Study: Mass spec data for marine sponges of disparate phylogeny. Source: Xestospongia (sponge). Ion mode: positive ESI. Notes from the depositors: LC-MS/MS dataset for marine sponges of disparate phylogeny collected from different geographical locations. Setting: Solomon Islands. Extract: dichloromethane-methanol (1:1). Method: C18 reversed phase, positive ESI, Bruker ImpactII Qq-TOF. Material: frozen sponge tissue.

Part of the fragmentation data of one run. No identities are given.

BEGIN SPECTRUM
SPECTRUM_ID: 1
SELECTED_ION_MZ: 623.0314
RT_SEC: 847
|mz|Int.|
|-----|-----|
|289.944|158|
|331.954|170|
|393.972|272|
|413.977|200|
|455.988|216|
|475.993|234|
|477.991|382|
|540.007|752|
|558.017|295|
|623.032|999|
END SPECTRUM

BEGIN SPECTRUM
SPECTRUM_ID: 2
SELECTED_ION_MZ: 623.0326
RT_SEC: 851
|mz|Int.|
|-----|-----|
|331.953|193|
|382.158|191|
|393.972|300|
|413.977|197|
|455.989|262|
|475.995|237|
|477.992|369|
|540.006|799|
|558.016|252|
|623.033|999|
END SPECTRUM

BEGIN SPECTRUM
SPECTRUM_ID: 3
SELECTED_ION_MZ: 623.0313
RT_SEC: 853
|mz|Int.|
|-----|-----|
|331.954|152|
|393.970|223|
|413.978|179|
|415.973|141|
|455.988|303|
|475.994|173|
|477.991|354|
|540.007|712|
|558.017|295|
|623.033|999|
END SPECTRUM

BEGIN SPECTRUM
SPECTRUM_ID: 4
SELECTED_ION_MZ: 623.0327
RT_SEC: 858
|mz|Int.|
|-----|-----|
|331.955|184|
|351.960|132|
|393.970|230|
|413.978|139|
|455.987|238|
|475.994|220|
|477.990|343|
|540.007|693|
|558.016|308|
|623.032|999|
END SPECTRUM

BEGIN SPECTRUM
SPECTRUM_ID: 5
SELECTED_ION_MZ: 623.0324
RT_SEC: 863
|mz|Int.|
|-----|-----|
|331.955|175|
|351.959|166|
|393.971|338|
|413.976|210|
|455.987|291|
|475.993|294|
|477.989|467|
|540.006|869|
|558.016|328|
|623.033|999|
END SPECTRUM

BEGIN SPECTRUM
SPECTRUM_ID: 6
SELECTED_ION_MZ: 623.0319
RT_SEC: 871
|mz|Int.|
|-----|-----|
|331.953|162|
|393.971|231|
|413.979|173|
|415.972|175|
|455.987|249|
|475.994|219|
|477.990|338|
|540.006|844|
|558.017|308|
|623.032|999|
END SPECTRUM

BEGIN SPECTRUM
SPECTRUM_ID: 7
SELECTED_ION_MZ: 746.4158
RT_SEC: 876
|mz|Int.|
|-----|-----|
|83.049|63|
|189.031|241|
|241.062|345|
|245.094|602|
|246.098|83|
|401.209|999|
|402.213|205|
|701.357|571|
|702.362|192|
|746.416|257|
END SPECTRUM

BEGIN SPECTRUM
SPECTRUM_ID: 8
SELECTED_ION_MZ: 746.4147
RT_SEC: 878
|mz|Int.|
|-----|-----|
|83.050|96|
|189.032|236|
|241.063|345|
|245.093|593|
|246.098|59|
|401.209|999|
|402.213|209|
|701.358|640|
|702.362|208|
|746.416|273|
END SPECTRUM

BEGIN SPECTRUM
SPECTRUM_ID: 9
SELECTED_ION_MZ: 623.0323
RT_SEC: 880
|mz|Int.|
|-----|-----|
|331.954|181|
|393.971|390|
|413.978|252|
|415.974|190|
|455.988|307|
|475.994|400|
|477.990|488|
|540.007|930|
|558.016|362|
|623.032|999|
END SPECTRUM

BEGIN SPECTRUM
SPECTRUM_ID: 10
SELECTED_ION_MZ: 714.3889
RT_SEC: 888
|mz|Int.|
|-----|-----|
|83.049|190|
|181.026|361|
|313.120|376|
|369.182|999|
|370.186|209|
|557.207|250|
|613.270|316|
|669.332|506|
|670.336|181|
|714.389|926|
END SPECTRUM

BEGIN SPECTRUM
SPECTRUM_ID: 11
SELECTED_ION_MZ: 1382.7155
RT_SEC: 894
|mz|Int.|
|-----|-----|
|669.331|560|
|670.337|190|
|671.339|45|
|714.389|999|
|715.393|417|
|716.396|89|
END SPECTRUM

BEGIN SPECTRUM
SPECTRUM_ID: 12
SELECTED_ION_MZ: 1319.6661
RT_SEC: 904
|mz|Int.|
|-----|-----|
|637.307|108|
|638.310|34|
|682.363|999|
|683.367|396|
|684.369|83|
|1319.668|32|
END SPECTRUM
